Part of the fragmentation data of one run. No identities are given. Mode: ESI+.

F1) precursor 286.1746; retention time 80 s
79.0626 7
80.0552 6
94.0700 19
95.0662 100
107.0653 21
108.0823 10
109.0779 14
110.0367 9
119.0629 7
121.0799 24
122.0642 11
122.0902 17
126.0568 11
134.0619 12
135.0582 76
135.0939 11
136.0764 6
138.0549 11
149.0720 22
150.0831 15
153.0452 17
153.0685 24
154.0757 27
167.0832 84
168.0898 29
169.0962 14
172.0877 7
179.0873 9
181.0978 26
184.0644 9
194.0749 9
211.0544 12
212.0825 10
225.0886 7
227.1017 16
248.9930 6

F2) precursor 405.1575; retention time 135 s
111.0569 9
127.0336 28
130.0678 20
134.0835 5
143.0280 8
144.0156 5
152.0796 9
158.0639 52
159.0630 10
162.0971 6
174.0559 7
176.0722 100
177.0764 15
188.0609 8
199.0893 6
217.0630 9
220.0538 6
224.1176 7
233.0424 5
238.1001 5
241.0398 7
249.0468 6
250.0211 6
251.1015 17
271.9637 6
284.0808 11
302.0927 24
303.1098 8
361.1327 6

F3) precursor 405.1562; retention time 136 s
127.0355 27
130.0680 18
131.0692 5
146.0600 6
158.0617 100
159.0650 13
176.0720 91
177.0761 8
259.0545 4
284.0881 5
302.0926 22

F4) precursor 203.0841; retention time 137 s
100.0250 10
103.0586 20
117.0589 6
120.0486 5
127.0357 31
128.0305 5
130.0673 100
131.0696 20
132.0865 4
143.0300 10
144.0826 5
145.0533 7
146.0611 28
158.0618 42
159.0725 20
175.0299 4
176.0732 5
177.0705 5
190.0312 4

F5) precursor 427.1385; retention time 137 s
136.0639 14
137.0670 4
146.0641 5
147.0781 5
156.0753 5
160.0238 6
161.9487 5
164.0003 29
166.0625 4
167.0000 5
181.0932 4
188.0764 5
193.0996 5
193.9922 5
198.0524 4
199.0611 53
200.0639 18
201.0669 5
207.0562 5
207.0804 10
217.0753 6
226.9802 6
231.0476 5
244.0699 4
270.1433 4
291.1049 13
297.1619 4
324.0781 12
340.0319 5
340.0697 100
341.0634 15
342.0743 13
353.1012 10
400.1756 4
412.2267 5

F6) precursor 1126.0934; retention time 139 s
188.0720 100
205.0972 84
206.1025 10
922.0186 16

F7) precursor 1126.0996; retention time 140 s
188.0709 55
189.0737 5
205.0977 100
206.1017 10
922.0205 14
923.0165 5

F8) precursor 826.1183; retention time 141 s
146.0642 7
188.0709 57
189.0760 11
205.0968 33
622.0267 100
623.0255 9

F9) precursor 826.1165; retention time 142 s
146.0620 6
188.0720 57
189.0748 9
205.0952 20
206.0995 8
622.0267 100
623.0293 8

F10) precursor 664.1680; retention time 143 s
130.0345 4
147.0638 5
159.0627 6
177.0327 15
184.0979 8
213.1292 4
231.0397 7
254.0576 5
259.1103 12
261.1239 14
288.0680 6
293.0973 33
295.0893 5
325.0964 8
335.0836 12
359.1022 5
419.1383 4
437.1523 99
438.1557 26
439.1538 7
491.1578 7
535.1284 17
548.1786 9
549.1846 6
566.1911 100
567.1945 27
568.1970 14
622.0300 4
664.1765 20

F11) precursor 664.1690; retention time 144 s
159.0596 8
177.0337 15
184.0974 9
231.0409 9
254.0659 6
259.1094 7
261.1243 6
293.0991 35
294.1030 4
306.0782 5
325.0972 5
335.0781 5
357.0814 4
359.1023 5
437.1519 100
438.1538 13
439.1470 13
491.1628 9
503.1569 6
535.1307 14
548.1824 6
566.1926 74
567.1960 17
568.1874 13
664.1767 16

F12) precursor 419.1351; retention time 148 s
84.0865 5
86.0996 7
102.0605 5
127.0378 49
134.0629 15
137.0770 5
146.0639 13
158.0942 6
159.0816 5
162.0560 39
163.0581 5
175.1253 7
176.0192 8
185.0977 8
190.0506 100
191.0543 9
194.1026 6
195.0809 6
197.1335 5
206.0289 5
215.0290 5
222.0276 6
231.8652 5
237.0890 15
238.0916 5
270.0698 37
271.0748 13
272.0895 6
273.0336 10
283.0988 7
316.0771 62
317.0731 5
357.0858 5
375.1494 22
399.2501 5
417.2510 12

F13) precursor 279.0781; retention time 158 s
86.0115 18
100.0282 5
103.0565 15
110.0737 6
115.0579 11
117.0590 6
120.0859 15
130.0682 23
131.0508 10
132.0152 8
133.0552 31
134.0594 7
136.0212 9
146.0624 100
147.0691 14
148.0786 39
149.0846 6
156.0498 6
157.0538 25
159.0700 30
160.0784 10
162.0395 12
163.0195 7
164.0204 6
170.0579 8
172.0186 8
173.0294 44
173.0745 17
174.0318 7
174.0802 36
183.0646 6
189.0246 19
190.0303 62
191.0368 11
192.0333 10
233.1634 7

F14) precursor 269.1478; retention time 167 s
84.0854 5
104.0514 5
109.0585 7
109.0791 100
110.0868 11
111.0708 6
121.0769 9
125.0366 5
135.0608 4
136.0784 5
139.0539 5
140.9987 5
163.1256 24
177.1382 5
191.1177 4
209.1299 78
210.1002 4
210.1273 14
211.1258 5
217.0594 4
251.1358 10

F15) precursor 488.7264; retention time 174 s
85.0371 7
101.0772 5
120.0833 100
121.0890 21
129.1047 7
132.1051 7
140.0809 7
158.0956 9
159.0775 6
173.0577 5
175.0956 6
175.1205 11
177.1048 30
185.1006 8
187.1077 8
191.1188 13
212.1085 8
219.1130 17
246.0780 5
255.1447 33
256.1470 6
260.1906 7
265.1263 7
272.1680 11
276.1323 37
277.1232 6
288.0808 7
295.0452 6
326.1857 6
330.1343 7
341.6913 5
343.2046 48
347.1726 7
364.6564 5
458.2181 12
459.2411 9

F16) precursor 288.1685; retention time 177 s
107.0564 4
121.0596 4
128.0638 12
129.0720 32
130.0722 9
135.0486 5
144.0807 11
155.0748 7
156.0827 76
157.0834 9
158.0932 6
167.0747 26
168.0827 27
169.0843 20
183.0927 100
184.0766 15
184.0962 13
185.0985 6
214.0933 5
229.0923 6
263.0960 4

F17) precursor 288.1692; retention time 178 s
79.0608 6
84.0662 6
115.0554 9
125.0605 4
128.0665 27
129.0716 39
131.0473 5
137.0794 5
142.0734 4
143.0745 10
144.0845 6
145.0462 4
147.1190 5
148.1105 4
154.0721 4
155.0698 11
156.0832 76
157.0864 14
167.0748 18
168.0816 29
169.0796 28
170.0955 4
173.0709 5
178.1252 4
181.0810 9
182.0826 12
183.0934 100
184.0763 12
184.0973 20
185.0883 6
190.0679 4
198.9570 4
201.0064 5
201.1071 4
238.2112 4

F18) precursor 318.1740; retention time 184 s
84.0857 16
91.0590 12
92.0591 5
112.0790 4
119.0480 11
121.0729 4
129.1023 22
130.1135 8
132.1045 10
136.0781 100
137.0819 9
147.0460 9
155.0509 4
158.0940 4
162.0894 4
169.0851 5
170.0560 4
188.0849 4
196.0622 9
207.1121 4
217.0754 4
226.1424 5
226.1655 5
233.0909 6
237.1193 4
243.1658 12
251.1038 6
252.1123 5
260.1639 4
260.1939 9
274.1913 4
276.0919 6

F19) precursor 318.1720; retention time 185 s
84.0862 23
86.0988 4
91.0597 13
107.0541 10
110.0773 10
118.0683 8
119.0508 7
120.0840 10
127.0894 5
128.0759 4
129.1062 30
130.0845 5
130.1065 5
136.0789 100
137.0772 12
147.1166 6
168.0670 5
185.0939 10
188.0724 5
196.0613 6
207.1230 6
209.0898 5
216.0837 5
226.1595 6
243.1702 5

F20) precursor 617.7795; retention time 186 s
121.0680 17
129.1050 49
147.0750 20
148.0660 16
156.0792 16
185.1358 19
185.1663 100
199.1080 17
200.1054 17
203.1059 17
204.0883 18
213.1644 22
214.1672 18
215.1510 19
227.0941 18
230.1061 17
233.1158 19
251.1423 19
256.1439 20
272.1542 17
298.1536 16
301.1017 16
319.1357 16
355.1589 20
366.1569 19
385.2248 16
407.2248 36
452.1648 17
452.3051 16
473.0502 16
473.1630 17
479.6878 18
539.9886 19
545.2528 19
610.8207 19
617.7722 35

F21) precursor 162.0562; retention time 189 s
89.0442 72
90.0459 11
99.0277 8
100.0230 13
116.0531 100
117.0567 11
126.0390 5
134.0647 4
144.0474 21
145.0487 7
162.0547 5

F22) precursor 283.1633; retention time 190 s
94.0695 6
109.0799 61
110.0845 6
123.0961 5
126.0587 6
151.0886 16
167.0852 10
177.1375 12
223.1432 100
224.1486 15
265.1523 10
283.1620 6

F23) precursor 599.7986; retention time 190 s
101.0768 5
129.1030 8
155.0835 4
183.1512 31
211.1432 28
213.0850 11
226.1530 4
244.0967 5
247.1272 8
306.1362 5
323.1686 5
326.1614 5
341.1807 9
342.1802 4
344.1797 100
345.1862 9
454.2290 4
454.2757 8
476.7326 7
519.2835 6

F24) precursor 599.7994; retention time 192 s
101.0729 12
129.1030 6
141.0673 5
183.1513 65
184.1561 15
185.0964 21
196.0647 5
198.0911 7
198.1295 6
199.1076 6
211.1452 39
212.1481 18
226.1570 14
238.1270 5
244.0938 6
247.1281 31
254.1884 5
323.1718 11
341.1846 6
344.1807 100
345.1853 39
346.1857 6
372.6960 5
381.2462 5
383.2285 5
396.6727 5
407.2223 5
420.2125 5
428.2026 7
428.7184 5
452.2463 5
454.2390 5
455.2166 5
455.2646 5
468.2260 7
533.7615 5

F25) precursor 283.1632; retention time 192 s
109.0799 71
110.0672 7
110.0800 8
111.0934 4
123.0982 11
135.0930 5
136.1069 4
151.0896 11
167.0844 19
177.1429 20
182.1076 5
223.1442 100
224.1496 10
265.1565 20

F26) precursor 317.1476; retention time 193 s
79.0604 7
84.0472 4
91.0607 8
103.0581 51
105.0759 10
107.0525 28
109.0793 67
110.0767 6
131.0520 33
149.0665 4
151.0876 19
152.0960 5
155.0737 4
167.0830 7
169.0999 5
170.0956 6
181.1021 8
211.1242 8
257.1288 100
258.1339 18
259.1328 4
299.1342 8
317.1468 8

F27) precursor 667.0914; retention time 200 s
88.0427 5
102.0587 4
130.0527 10
143.0847 5
143.1201 25
148.0634 7
159.0801 10
171.1123 8
187.0726 12
187.1079 7
189.0890 8
215.1044 13
217.0832 7
227.0657 51
228.0685 5
245.0766 30
246.0798 8
247.1265 8
258.1083 17
270.1046 5
286.1381 4
288.1161 29
298.1031 5
316.1128 100
317.1152 15
341.1481 4
357.1751 5
369.1395 4
387.1508 61
388.1554 10
486.2185 8

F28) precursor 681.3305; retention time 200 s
136.0788 22
183.1490 24
211.1450 16
212.1439 6
226.1560 11
247.1261 9
251.1010 20
279.0954 57
344.1808 100
345.1811 14
346.1872 4
454.2338 6
472.2433 7
509.7371 4
542.2850 16
542.7786 10
600.8155 4
617.3208 8
681.3320 16

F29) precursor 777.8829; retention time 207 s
102.0570 4
133.0654 16
141.1026 5
143.1254 8
159.0791 14
174.0689 5
187.0727 10
187.1124 6
199.1059 6
215.1017 8
227.0676 20
228.0670 14
231.0883 5
244.0909 11
245.0745 22
258.1051 8
262.1012 10
274.0998 8
288.1212 15
289.1197 10
316.1107 100
317.1206 10
318.1209 6
324.1748 5
337.1071 8
355.1579 5
387.1448 55
388.1442 8
388.1715 6
432.2271 5
445.1116 5
486.2241 14
524.2031 7
696.3624 6
775.4097 6
776.3607 9

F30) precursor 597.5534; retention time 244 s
84.0823 5
86.1025 5
110.0757 6
120.0858 14
129.1058 39
158.0942 7
171.1142 13
176.1022 8
177.1032 16
181.0997 4
198.1274 4
199.1088 8
221.1290 100
222.1329 14
223.1330 7
226.1199 7
226.1558 11
227.1655 6
234.1061 8
249.1230 31
250.1264 5
276.1676 9
277.1202 11
314.1360 6
328.1608 6
330.1470 4
331.1566 19
332.1663 4
376.1817 5
459.2607 5
506.2198 5
574.2820 11

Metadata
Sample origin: Mus musculus
Acquired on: maXis 4G
Material: colon
Extract: methanol-water (7:3)
Treatment: taurocholic acid gavage
Title: Bile acids gavage experiment
Keywords: bile acids, mice
